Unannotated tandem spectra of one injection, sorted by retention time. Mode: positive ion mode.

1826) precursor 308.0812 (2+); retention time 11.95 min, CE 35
130.076 100%
270.670 22%
276.689 31%
298.828 35%
299.829 51%
355.051 31%
357.144 53%
359.117 26%
484.080 17%
486.184 30%

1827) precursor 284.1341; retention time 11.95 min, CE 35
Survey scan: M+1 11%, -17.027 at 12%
87.123 21%
105.073 100%
239.211 5%

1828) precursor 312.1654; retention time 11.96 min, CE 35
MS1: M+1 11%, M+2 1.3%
114.137 38%
194.075 10%
265.773 11%
267.026 20%
271.008 37%
284.106 100%
293.863 43%
294.986 16%
296.090 14%
297.097 34%

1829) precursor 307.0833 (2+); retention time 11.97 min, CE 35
130.054 76%
242.708 28%
265.999 28%
269.727 20%
275.608 39%
289.015 23%
298.551 58%
355.134 100%
484.121 71%
538.196 12%

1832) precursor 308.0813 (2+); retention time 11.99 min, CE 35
130.080 100%
265.848 18%
276.743 25%
298.570 24%
299.543 47%
300.463 26%
355.144 26%
357.111 57%
359.172 19%
486.125 33%

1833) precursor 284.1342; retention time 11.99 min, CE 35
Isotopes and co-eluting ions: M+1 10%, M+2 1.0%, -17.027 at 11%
86.960 21%
105.071 100%
239.193 4%
266.784 69%

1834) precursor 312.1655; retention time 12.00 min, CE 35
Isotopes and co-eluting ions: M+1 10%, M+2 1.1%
114.141 59%
194.171 24%
265.969 10%
267.133 27%
270.876 55%
282.075 9%
284.184 100%
293.755 59%
295.924 13%
296.956 53%

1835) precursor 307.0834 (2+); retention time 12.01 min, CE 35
130.075 75%
242.729 27%
265.885 18%
269.696 37%
275.694 55%
289.128 23%
298.651 77%
355.102 100%
484.117 64%
538.181 12%

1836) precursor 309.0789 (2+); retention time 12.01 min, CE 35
130.099 94%
271.713 34%
277.438 60%
291.070 22%
300.463 100%
357.079 30%
358.235 30%
359.100 81%
486.979 26%
488.152 53%

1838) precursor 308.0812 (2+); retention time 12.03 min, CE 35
130.065 100%
265.869 21%
270.804 22%
276.711 28%
298.666 34%
299.759 49%
355.133 35%
357.030 66%
359.063 23%
486.157 36%

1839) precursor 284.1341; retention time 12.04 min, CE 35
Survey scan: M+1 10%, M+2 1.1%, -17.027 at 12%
87.100 22%
104.998 100%
239.255 5%
268.172 5%

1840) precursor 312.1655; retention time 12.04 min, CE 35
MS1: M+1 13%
114.069 23%
194.146 19%
263.928 7%
266.973 22%
270.966 35%
284.189 100%
293.772 56%
294.906 36%
296.046 8%
297.045 32%

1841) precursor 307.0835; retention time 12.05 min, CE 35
130.103 100%
234.981 8%
243.228 10%
259.023 8%
261.083 14%
265.867 38%
273.055 6%
275.785 49%
288.916 44%
291.015 10%

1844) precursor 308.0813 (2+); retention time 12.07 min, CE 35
130.110 100%
265.910 27%
270.605 20%
276.741 22%
298.757 28%
299.815 52%
355.093 27%
357.109 56%
359.114 21%
486.118 26%

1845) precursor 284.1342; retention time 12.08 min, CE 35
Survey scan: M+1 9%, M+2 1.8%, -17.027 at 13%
87.088 19%
105.099 100%
239.132 9%
265.319 7%
265.972 8%
266.747 65%

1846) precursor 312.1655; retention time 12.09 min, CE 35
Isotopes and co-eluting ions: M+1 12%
194.165 8%
265.921 10%
266.976 17%
270.707 40%
278.123 6%
284.144 100%
288.907 6%
293.846 37%
294.982 19%
297.132 16%

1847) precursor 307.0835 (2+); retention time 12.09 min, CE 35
130.061 92%
242.755 34%
265.858 37%
269.690 40%
275.680 55%
289.014 36%
298.697 96%
355.089 100%
356.148 17%
484.143 71%

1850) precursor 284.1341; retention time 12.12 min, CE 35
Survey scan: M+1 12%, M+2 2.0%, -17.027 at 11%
87.054 21%
105.117 100%
134.092 6%
239.103 5%
242.006 5%
247.165 6%
265.251 27%
266.287 41%
266.933 40%
267.935 4%

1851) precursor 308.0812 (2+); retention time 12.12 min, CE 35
130.059 100%
243.441 33%
270.561 38%
276.518 50%
299.497 88%
356.420 21%
357.085 92%
411.128 14%
486.115 61%
540.259 14%

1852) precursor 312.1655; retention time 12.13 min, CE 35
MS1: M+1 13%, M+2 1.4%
114.154 32%
194.147 13%
267.316 6%
269.051 6%
270.889 33%
284.138 100%
292.882 6%
293.950 34%
295.130 13%
297.133 18%

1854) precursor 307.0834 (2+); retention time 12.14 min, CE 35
130.142 82%
242.762 44%
265.938 31%
269.740 38%
275.706 47%
288.986 33%
298.513 72%
299.318 20%
355.105 100%
484.091 68%

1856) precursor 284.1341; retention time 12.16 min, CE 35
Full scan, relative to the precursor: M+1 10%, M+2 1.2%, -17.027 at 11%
87.073 21%
105.110 100%
134.101 5%
239.134 8%
242.969 5%
247.194 6%
265.149 35%
265.851 12%
266.707 71%
267.986 5%

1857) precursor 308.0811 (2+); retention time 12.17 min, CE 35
130.077 100%
243.550 26%
270.583 38%
276.605 42%
299.055 24%
299.718 83%
356.361 14%
357.099 100%
486.200 70%
540.178 13%

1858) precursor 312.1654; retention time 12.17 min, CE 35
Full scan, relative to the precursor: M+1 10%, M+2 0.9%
114.108 40%
266.115 11%
267.086 36%
270.903 19%
282.014 11%
284.113 100%
293.965 26%
295.114 12%
296.237 10%
297.094 28%

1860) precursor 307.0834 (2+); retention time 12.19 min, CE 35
130.145 84%
265.866 42%
269.846 24%
275.582 36%
288.973 62%
298.587 66%
355.100 100%
356.164 15%
484.200 59%
538.167 20%

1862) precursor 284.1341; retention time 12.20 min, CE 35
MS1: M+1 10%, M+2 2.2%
87.035 24%
105.043 100%
134.140 6%
211.215 5%
238.016 6%
239.179 6%
242.957 8%
247.265 9%
265.176 37%
268.053 8%

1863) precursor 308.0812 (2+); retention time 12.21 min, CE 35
130.150 92%
243.563 27%
270.576 30%
276.578 35%
289.953 13%
299.494 100%
356.324 12%
357.109 97%
486.153 49%
540.157 13%

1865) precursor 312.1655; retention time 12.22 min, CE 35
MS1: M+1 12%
114.153 46%
194.122 12%
266.977 14%
270.922 69%
282.013 12%
284.049 100%
294.133 22%
295.027 12%
296.199 32%
297.057 40%

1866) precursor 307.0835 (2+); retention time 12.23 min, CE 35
130.121 84%
242.600 17%
265.989 55%
269.703 30%
275.617 51%
288.953 55%
298.507 78%
355.123 100%
484.153 69%
538.262 21%

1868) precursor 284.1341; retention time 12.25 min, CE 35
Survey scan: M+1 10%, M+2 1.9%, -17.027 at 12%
87.120 21%
104.984 100%
134.109 7%
238.076 10%
239.107 13%
242.933 10%
265.111 49%
266.013 41%
266.905 80%
267.917 13%

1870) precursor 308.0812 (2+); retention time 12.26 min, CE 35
130.045 100%
243.537 25%
270.646 39%
276.604 55%
289.957 21%
299.486 89%
356.225 18%
357.118 100%
485.511 17%
486.176 60%

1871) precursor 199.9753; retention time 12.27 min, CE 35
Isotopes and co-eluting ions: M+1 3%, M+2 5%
74.104 6%
158.987 100%

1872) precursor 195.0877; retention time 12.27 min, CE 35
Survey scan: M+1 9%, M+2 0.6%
113.945 4%
138.054 37%
139.179 100%
152.075 4%
154.952 80%
168.084 4%
172.929 5%
178.064 22%
179.176 4%

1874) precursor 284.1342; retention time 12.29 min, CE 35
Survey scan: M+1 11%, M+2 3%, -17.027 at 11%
87.120 23%
105.111 100%
238.047 7%
239.135 14%
242.926 9%
247.246 10%
265.076 50%
266.039 37%
266.886 82%
268.005 10%

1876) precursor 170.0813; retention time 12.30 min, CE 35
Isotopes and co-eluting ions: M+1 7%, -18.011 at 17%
152.051 100%

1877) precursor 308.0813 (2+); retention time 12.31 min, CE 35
130.100 98%
243.640 37%
266.923 13%
270.557 24%
276.499 47%
289.937 19%
299.481 85%
356.394 17%
357.123 100%
486.120 59%

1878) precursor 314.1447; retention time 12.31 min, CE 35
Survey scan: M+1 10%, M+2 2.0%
114.105 4%
117.062 21%
135.066 100%
269.136 6%
272.916 35%
278.838 96%
286.084 15%
296.022 47%
296.969 85%

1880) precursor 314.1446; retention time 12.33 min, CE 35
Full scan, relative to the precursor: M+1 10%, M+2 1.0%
117.155 18%
135.030 100%
269.096 9%
271.878 8%
272.964 15%
278.866 88%
286.095 5%
294.894 13%
296.153 44%
296.907 53%

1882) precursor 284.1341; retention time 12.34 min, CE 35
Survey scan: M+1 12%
105.096 100%
239.297 8%
242.994 5%
266.289 31%
266.933 43%
268.022 10%

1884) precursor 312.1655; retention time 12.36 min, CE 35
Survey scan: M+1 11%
114.132 43%
165.909 10%
194.238 20%
266.991 35%
270.834 42%
284.005 100%
293.949 56%
295.238 13%
297.025 25%
302.674 12%

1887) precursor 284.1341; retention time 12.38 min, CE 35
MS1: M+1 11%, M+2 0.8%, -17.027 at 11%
105.014 100%
265.324 6%
265.995 9%

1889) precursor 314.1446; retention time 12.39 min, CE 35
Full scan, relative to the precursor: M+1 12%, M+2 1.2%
135.064 100%
250.218 7%
267.889 6%
272.946 25%
278.147 15%
279.018 100%
286.013 16%
290.851 5%
296.106 83%
296.966 39%

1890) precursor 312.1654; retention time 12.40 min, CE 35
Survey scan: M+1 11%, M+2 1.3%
114.082 42%
194.205 22%
267.091 51%
270.857 28%
275.971 12%
284.146 100%
293.892 57%
295.095 23%
295.931 14%
296.929 44%

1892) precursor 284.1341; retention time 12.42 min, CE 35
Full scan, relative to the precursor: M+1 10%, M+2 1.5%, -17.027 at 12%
87.058 20%
105.085 100%
265.276 7%
266.050 9%
266.766 46%

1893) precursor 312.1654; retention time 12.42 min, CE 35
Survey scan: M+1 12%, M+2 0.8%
114.063 32%
194.141 11%
267.126 11%
270.762 19%
281.282 9%
281.992 7%
284.152 100%
294.137 38%
296.309 17%
297.126 22%

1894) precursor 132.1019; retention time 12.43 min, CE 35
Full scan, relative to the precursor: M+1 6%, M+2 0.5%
86.116 100%

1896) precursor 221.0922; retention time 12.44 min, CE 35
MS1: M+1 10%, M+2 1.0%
175.097 100%
203.094 5%
204.128 5%

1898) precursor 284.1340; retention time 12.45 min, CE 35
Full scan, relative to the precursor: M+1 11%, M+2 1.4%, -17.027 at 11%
87.046 21%
105.063 100%
265.020 6%

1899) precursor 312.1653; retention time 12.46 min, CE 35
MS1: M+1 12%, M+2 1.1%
114.100 42%
194.150 23%
266.113 12%
267.062 26%
271.028 43%
284.060 100%
293.985 56%
295.148 16%
296.066 21%
297.091 38%

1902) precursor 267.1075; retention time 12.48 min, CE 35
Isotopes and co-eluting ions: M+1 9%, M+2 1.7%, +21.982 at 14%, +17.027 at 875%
122.133 40%
209.093 10%
210.933 10%
222.191 9%
224.902 9%
226.002 11%
237.248 100%
249.108 70%
251.089 31%
251.985 36%

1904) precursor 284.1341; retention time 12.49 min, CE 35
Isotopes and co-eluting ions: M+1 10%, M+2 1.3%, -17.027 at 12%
87.097 21%
105.066 100%
265.160 13%

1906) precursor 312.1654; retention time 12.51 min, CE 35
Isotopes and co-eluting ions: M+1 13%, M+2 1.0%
194.102 14%
265.919 12%
267.090 24%
270.882 34%
278.053 9%
284.030 100%
289.108 7%
294.157 40%
295.354 8%
297.145 21%

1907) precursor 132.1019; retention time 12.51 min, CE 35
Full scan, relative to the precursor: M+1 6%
86.094 100%

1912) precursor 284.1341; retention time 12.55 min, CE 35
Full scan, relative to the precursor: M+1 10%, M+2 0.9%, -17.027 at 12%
105.088 100%
237.980 11%
239.130 8%
268.091 9%

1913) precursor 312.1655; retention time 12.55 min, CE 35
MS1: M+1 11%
253.195 12%
266.028 13%
267.004 33%
271.021 54%
284.085 100%
294.151 75%
295.221 17%
296.336 22%
297.067 28%
303.307 10%

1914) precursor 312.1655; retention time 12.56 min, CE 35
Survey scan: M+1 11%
134.980 41%
250.259 7%
272.955 12%
278.869 24%
286.057 9%
296.080 47%
296.875 100%
304.995 5%

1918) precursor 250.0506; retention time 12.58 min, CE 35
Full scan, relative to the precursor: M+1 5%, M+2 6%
209.012 100%
226.877 28%
231.970 6%
234.190 11%
234.927 11%

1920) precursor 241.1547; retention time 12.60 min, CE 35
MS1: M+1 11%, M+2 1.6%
84.076 25%
128.146 38%
168.195 4%
196.122 100%
199.917 5%
223.053 20%

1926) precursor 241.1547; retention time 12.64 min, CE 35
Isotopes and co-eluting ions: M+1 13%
168.185 6%
196.093 100%
199.925 4%
213.217 5%
223.167 11%

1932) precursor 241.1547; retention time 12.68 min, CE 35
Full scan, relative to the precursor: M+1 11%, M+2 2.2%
84.106 22%
144.077 15%
196.116 100%
200.010 4%
213.191 6%
223.081 17%

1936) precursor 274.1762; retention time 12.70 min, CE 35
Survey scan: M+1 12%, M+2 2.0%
114.088 31%
130.134 19%
147.078 100%
196.136 7%
229.103 4%
256.117 6%
257.243 26%

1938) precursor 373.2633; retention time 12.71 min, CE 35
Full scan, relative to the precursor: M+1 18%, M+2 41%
180.210 6%
244.150 100%
250.238 19%
286.310 15%
309.180 4%
314.151 75%
354.973 7%

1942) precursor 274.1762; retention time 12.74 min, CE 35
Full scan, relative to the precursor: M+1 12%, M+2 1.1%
100.092 100%
130.083 19%
147.151 98%
196.082 11%
229.076 6%
255.982 11%
257.228 30%

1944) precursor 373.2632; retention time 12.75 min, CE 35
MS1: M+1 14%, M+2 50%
180.160 7%
244.102 100%
250.205 18%
286.242 22%
309.305 4%
314.200 74%
355.210 4%

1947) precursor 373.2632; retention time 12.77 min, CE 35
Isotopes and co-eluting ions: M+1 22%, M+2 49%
180.110 7%
244.155 100%
250.240 18%
286.183 20%
314.103 73%
354.963 5%

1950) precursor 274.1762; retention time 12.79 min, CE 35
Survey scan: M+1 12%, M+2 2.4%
114.100 100%
147.040 11%
196.190 10%
256.008 5%
257.167 9%

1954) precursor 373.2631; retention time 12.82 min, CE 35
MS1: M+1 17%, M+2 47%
180.182 7%
244.110 100%
250.212 18%
251.209 6%
286.179 22%
309.142 6%
314.155 85%

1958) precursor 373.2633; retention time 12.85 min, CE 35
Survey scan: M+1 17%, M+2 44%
180.164 10%
244.149 100%
245.153 12%
250.236 22%
251.207 9%
281.885 9%
286.211 24%
314.115 67%
315.189 13%
356.046 10%

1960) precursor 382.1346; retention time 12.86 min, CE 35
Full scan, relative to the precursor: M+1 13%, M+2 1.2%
134.069 93%
176.109 21%
224.111 8%
296.150 13%
324.183 10%
328.200 12%
336.138 15%
337.997 8%
346.035 65%
364.094 100%

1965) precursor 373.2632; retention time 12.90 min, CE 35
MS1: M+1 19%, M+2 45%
244.096 100%
250.224 20%
251.227 4%
286.144 22%
314.112 71%

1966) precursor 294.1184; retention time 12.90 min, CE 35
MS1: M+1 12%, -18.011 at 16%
276.084 100%

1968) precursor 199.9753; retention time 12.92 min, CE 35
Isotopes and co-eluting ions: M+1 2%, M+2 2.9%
158.976 100%
176.900 5%

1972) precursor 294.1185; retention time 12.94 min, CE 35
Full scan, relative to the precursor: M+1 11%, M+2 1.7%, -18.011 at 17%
252.936 5%
276.083 100%

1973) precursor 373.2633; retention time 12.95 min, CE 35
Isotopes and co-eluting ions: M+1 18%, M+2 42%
180.182 7%
244.110 100%
250.173 20%
251.235 4%
286.301 19%
309.286 4%
314.136 80%
332.005 4%
354.955 5%
357.140 6%

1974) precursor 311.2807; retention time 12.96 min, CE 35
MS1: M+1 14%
196.164 54%
252.211 100%
265.996 5%
292.961 4%

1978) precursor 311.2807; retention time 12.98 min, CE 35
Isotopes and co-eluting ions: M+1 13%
196.148 58%
252.227 100%
265.922 5%
292.945 4%

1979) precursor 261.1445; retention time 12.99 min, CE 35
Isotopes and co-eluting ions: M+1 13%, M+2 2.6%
100.077 19%
198.123 5%
216.001 100%
220.080 27%
243.125 7%
245.931 7%

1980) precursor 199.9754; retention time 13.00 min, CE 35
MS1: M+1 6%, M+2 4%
74.065 6%
159.058 100%

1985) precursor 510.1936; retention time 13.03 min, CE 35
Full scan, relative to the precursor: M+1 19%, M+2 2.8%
307.099 5%
345.119 4%
492.080 100%

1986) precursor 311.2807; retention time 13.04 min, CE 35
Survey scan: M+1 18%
196.161 56%
224.281 10%
252.232 100%
265.976 6%
293.083 5%

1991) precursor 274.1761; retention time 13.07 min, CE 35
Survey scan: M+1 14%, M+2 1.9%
114.152 100%
196.173 6%
232.781 5%
256.072 5%

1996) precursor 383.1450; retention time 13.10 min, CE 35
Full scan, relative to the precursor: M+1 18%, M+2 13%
157.142 4%
203.092 100%
221.083 11%
365.112 7%

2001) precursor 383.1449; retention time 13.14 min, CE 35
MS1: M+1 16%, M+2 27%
203.122 100%
221.113 11%
365.130 7%

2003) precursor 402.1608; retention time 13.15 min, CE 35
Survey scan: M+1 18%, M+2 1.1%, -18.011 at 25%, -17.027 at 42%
367.154 28%
384.346 19%
384.970 100%

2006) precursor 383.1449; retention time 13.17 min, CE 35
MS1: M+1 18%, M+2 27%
157.104 4%
203.167 100%
204.136 7%
221.123 12%
365.260 6%

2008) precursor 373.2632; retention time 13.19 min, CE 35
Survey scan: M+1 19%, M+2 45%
180.230 5%
244.133 100%
250.197 19%
251.253 4%
286.165 19%
309.230 6%
314.169 71%

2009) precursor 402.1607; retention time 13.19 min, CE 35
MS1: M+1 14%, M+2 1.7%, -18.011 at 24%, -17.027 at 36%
367.265 17%
384.220 24%
384.968 100%
387.168 5%

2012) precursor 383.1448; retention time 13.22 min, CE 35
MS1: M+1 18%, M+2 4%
157.173 4%
203.093 100%
204.131 8%
221.059 12%
365.072 6%

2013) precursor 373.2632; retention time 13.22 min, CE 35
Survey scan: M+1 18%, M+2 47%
180.209 6%
244.148 100%
250.233 18%
251.299 5%
286.303 22%
309.190 5%
314.179 74%

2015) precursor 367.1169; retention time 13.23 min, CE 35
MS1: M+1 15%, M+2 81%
176.171 5%
202.087 13%
220.091 28%
238.138 100%
249.106 18%
305.210 16%
331.322 5%
349.086 9%

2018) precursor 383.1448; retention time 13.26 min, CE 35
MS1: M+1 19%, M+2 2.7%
157.143 5%
203.109 100%
204.193 8%
221.036 12%
365.092 5%

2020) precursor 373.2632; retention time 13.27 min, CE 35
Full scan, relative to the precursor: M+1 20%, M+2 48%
180.169 6%
244.103 100%
250.228 24%
251.266 4%
286.232 20%
309.367 4%
314.133 81%
357.119 9%

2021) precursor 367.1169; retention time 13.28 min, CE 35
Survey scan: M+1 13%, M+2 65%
176.207 5%
202.151 15%
220.071 30%
238.040 100%
249.052 14%
305.225 17%
321.012 5%
331.128 6%
349.108 15%
350.327 4%

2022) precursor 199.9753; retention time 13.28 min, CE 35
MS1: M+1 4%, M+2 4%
158.979 100%
176.958 5%

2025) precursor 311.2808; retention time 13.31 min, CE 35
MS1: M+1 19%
196.191 54%
252.242 100%
265.987 4%

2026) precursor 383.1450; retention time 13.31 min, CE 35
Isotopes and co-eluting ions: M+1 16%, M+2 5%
203.137 100%
221.167 10%
365.159 7%

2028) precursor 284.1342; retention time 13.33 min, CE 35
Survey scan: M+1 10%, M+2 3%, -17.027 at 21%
105.077 12%
162.989 4%
239.085 5%
266.797 100%
268.032 5%

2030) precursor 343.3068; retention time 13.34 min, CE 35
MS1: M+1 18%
196.251 6%
213.204 6%
227.264 65%
228.220 11%
255.186 38%
256.206 6%
267.106 13%
284.308 100%
324.247 5%
325.199 8%

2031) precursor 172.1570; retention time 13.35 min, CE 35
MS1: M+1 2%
55.016 100%
89.046 51%
90.100 50%
126.035 57%
130.937 98%
149.029 10%
154.115 47%
155.084 30%
159.126 61%
164.934 16%

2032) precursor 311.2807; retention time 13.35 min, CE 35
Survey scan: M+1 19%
196.139 53%
252.174 100%
266.016 6%
295.120 4%

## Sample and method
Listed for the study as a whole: Physcomitrium patens, blank sample
Instrument: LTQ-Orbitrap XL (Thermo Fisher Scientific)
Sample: tissue: gametophore; treatment: 34S treatment; organism: Physcomitrium patens; strain: Gransden
Title: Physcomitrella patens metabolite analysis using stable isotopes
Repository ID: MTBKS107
